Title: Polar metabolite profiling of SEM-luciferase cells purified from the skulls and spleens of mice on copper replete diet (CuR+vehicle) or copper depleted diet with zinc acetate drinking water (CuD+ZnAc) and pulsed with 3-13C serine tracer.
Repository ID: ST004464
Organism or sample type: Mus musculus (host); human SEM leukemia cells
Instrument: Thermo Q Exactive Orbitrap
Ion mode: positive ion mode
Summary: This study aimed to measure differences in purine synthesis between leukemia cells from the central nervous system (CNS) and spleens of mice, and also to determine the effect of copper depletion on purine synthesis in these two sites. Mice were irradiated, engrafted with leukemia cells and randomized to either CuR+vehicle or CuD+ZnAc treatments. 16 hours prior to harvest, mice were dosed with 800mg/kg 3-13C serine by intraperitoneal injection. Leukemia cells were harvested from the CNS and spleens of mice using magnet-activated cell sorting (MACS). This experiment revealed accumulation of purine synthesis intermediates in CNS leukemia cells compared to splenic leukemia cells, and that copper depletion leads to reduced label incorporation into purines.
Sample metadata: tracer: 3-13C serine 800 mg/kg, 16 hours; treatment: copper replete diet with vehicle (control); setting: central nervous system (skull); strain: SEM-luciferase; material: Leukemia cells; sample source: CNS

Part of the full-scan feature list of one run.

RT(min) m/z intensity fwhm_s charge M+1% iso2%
10.70 116.034 1.2e5 12 - - -
10.70 381.063 1.2e5 10 - - -
10.70 131.085 1.2e5 12 - - -
10.72 538.049 5.1e5 12 - - -
10.72 159.039 3.7e5 13 - - -
10.72 442.939 2.0e5 17 - - -
10.72 448.947 2.0e5 15 - - -
10.72 411.355 1.5e5 8 - - -
10.72 567.976 1.4e5 16 - - -
10.74 205.116 1.3e6 14 - - -
10.74 382.059 3.9e5 24 - - -
10.74 870.279 3.8e5 21 - - -
10.74 887.307 3.4e5 20 1 47 -
10.74 316.029 2.8e5 14 - - -
10.74 319.100 2.2e5 13 - - -
10.74 892.262 1.7e5 14 - - -
10.74 87.091 1.7e5 66 - - -
10.74 325.029 1.4e5 16 - - -
10.74 429.362 1.4e5 13 - - -
10.76 261.029 6.1e5 14 - - -
10.76 319.147 3.0e5 14 - - -
10.76 363.075 2.9e5 72 - - -
10.76 324.203 1.6e5 24 - - -
10.76 151.096 1.3e5 75 - - -
10.77 278.054 1.3e5 10 - - -
10.77 261.061 1.2e5 7 - - -
10.77 472.310 1.2e5 94 - - -
10.79 199.032 3.7e5 14 - - -
10.79 670.970 2.0e5 13 - - -
10.81 243.067 7.5e5 18 - - -
10.81 362.103 6.2e5 15 1 23 -
10.81 705.763 3.8e5 35 - - -
10.81 413.371 1.5e5 170 - - -
10.81 396.177 1.4e5 28 - - -
10.81 512.164 1.4e5 18 - - -
10.81 157.079 1.3e5 36 - - -
10.81 233.145 1.3e5 10 - - -
10.81 733.044 1.2e5 8 - - -
10.83 360.097 6.0e5 14 - - -
10.83 617.664 5.8e5 30 - - -
10.83 214.226 3.8e5 321 - - -
10.83 302.232 3.3e5 302 - - -
10.83 397.075 3.2e5 13 - - -
10.83 345.022 2.0e5 29 - - -
10.83 110.034 2.0e5 12 - - -
10.83 142.086 1.6e5 51 - - -
10.83 214.069 1.5e5 64 - - -
10.83 386.074 1.5e5 22 - - -
10.83 472.100 1.4e5 17 - - -
10.83 254.102 1.3e5 35 - - -
10.83 170.080 1.3e5 49 - - -
10.83 200.183 1.3e5 39 - - -
10.83 381.083 1.3e5 12 - - -
10.83 175.147 1.2e5 40 - - -
10.83 166.070 1.2e5 40 - - -
10.85 711.903 3.3e5 32 - - -
10.85 260.189 2.1e5 20 - - -
10.85 110.071 1.2e5 40 - - -
10.87 823.229 2.4e5 27 1 73 -
10.89 744.049 1.3e6 14 1 30 -
10.89 206.053 3.4e5 51 - - -
10.89 307.054 3.3e5 15 - - -
10.89 198.075 1.3e5 25 - - -
10.91 427.070 1.0e6 13 1 19 -
10.91 987.890 3.3e5 22 - - -
10.91 320.095 2.6e5 14 - - -
10.91 431.077 1.8e5 9 - - -
10.91 470.051 1.3e5 12 - - -
10.91 342.087 1.3e5 13 - - -
10.91 198.036 1.2e5 5 - - -
10.91 181.060 1.2e5 17 - - -
10.93 767.208 1.7e5 7 - - -
10.93 351.052 1.4e5 10 - - -
10.95 706.765 2.5e5 23 - - -
10.95 207.016 1.3e5 14 - - -
10.95 304.013 1.2e5 5 - - -
10.97 706.050 1.2e6 29 - - -
10.97 333.044 3.1e5 15 - - -
10.97 243.639 2.1e5 15 - - -
10.97 185.989 1.5e5 42 - - -
10.97 382.111 1.2e5 28 - - -
10.99 618.165 1.3e6 31 - - -
10.99 186.999 9.8e5 14 - - -
10.99 618.416 6.4e5 18 - - -
10.99 618.541 4.7e5 9 - - -
10.99 140.994 3.8e5 20 - - -
10.99 988.290 3.5e5 25 - - -
10.99 363.134 3.2e5 12 - - -
10.99 208.980 2.9e5 16 - - -
10.99 184.064 2.8e5 84 - - -
10.99 948.686 2.8e5 12 - - -
10.99 172.060 1.3e5 16 - - -
11.01 948.435 2.1e5 15 2 135 -
11.02 823.397 4.0e5 21 3 91 -
11.02 766.822 3.3e5 17 - - -
11.02 444.283 1.6e5 234 - - -
11.02 255.200 1.2e5 19 - - -
11.04 706.193 1.4e6 28 - - -
11.04 617.789 1.3e6 30 2 79 -
11.04 171.185 1.1e6 337 - - -
